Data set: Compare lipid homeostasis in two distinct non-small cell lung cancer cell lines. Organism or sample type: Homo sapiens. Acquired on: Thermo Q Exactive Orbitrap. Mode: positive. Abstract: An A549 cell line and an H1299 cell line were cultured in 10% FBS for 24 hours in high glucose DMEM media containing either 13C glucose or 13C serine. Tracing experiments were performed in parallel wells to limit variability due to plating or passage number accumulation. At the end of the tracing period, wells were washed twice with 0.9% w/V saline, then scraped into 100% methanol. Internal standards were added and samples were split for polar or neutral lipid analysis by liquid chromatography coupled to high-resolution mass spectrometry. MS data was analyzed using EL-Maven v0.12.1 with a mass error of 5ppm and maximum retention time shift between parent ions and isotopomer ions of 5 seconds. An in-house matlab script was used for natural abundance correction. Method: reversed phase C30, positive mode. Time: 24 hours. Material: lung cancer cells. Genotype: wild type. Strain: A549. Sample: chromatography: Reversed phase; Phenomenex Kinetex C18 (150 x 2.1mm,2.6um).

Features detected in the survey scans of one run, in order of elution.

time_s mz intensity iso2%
1593 539.3118 2.2e5 -
1593 606.4685 1.8e5 -
1593 679.5758 2.9e5 -
1593 1008.9624 2.2e5 -
1593 433.3304 2.1e5 -
1594 356.2276 2.3e5 -
1594 905.6983 2.0e5 -
1594 815.7779 1.8e5 -
1595 626.5911 4.5e5 -
1595 847.6545 2.1e5 -
1595 674.5911 2.0e5 -
1595 776.6853 1.9e5 -
1596 467.2622 2.9e5 -
1596 514.3074 1.9e5 -
1596 664.5105 1.9e5 -
1597 615.4876 2.3e5 -
1597 643.6044 1.9e5 -
1597 677.6927 1.9e5 -
1598 427.2090 2.3e5 -
1599 962.7349 2.0e5 -
1599 519.4053 2.2e5 -
1600 694.4961 2.6e5 -
1600 269.2585 2.0e5 -
1600 773.7308 1.9e5 -
1600 696.6476 1.9e5 -
1601 996.9126 2.5e5 -
1601 635.4889 2.0e5 -
1602 715.6350 3.7e5 -
1602 919.8809 2.2e5 -
1602 720.6230 2.0e5 -
1603 723.7093 2.4e5 -
1603 404.2445 1.9e5 -
1604 639.6306 5.7e5 -
1604 679.6699 2.1e5 -
1604 1071.9762 1.9e5 -
1605 773.6922 2.1e5 -
1605 830.7704 1.9e5 -
1606 432.2742 5.1e5 -
1606 1065.9533 1.9e5 -
1607 1067.9618 3.1e5 66
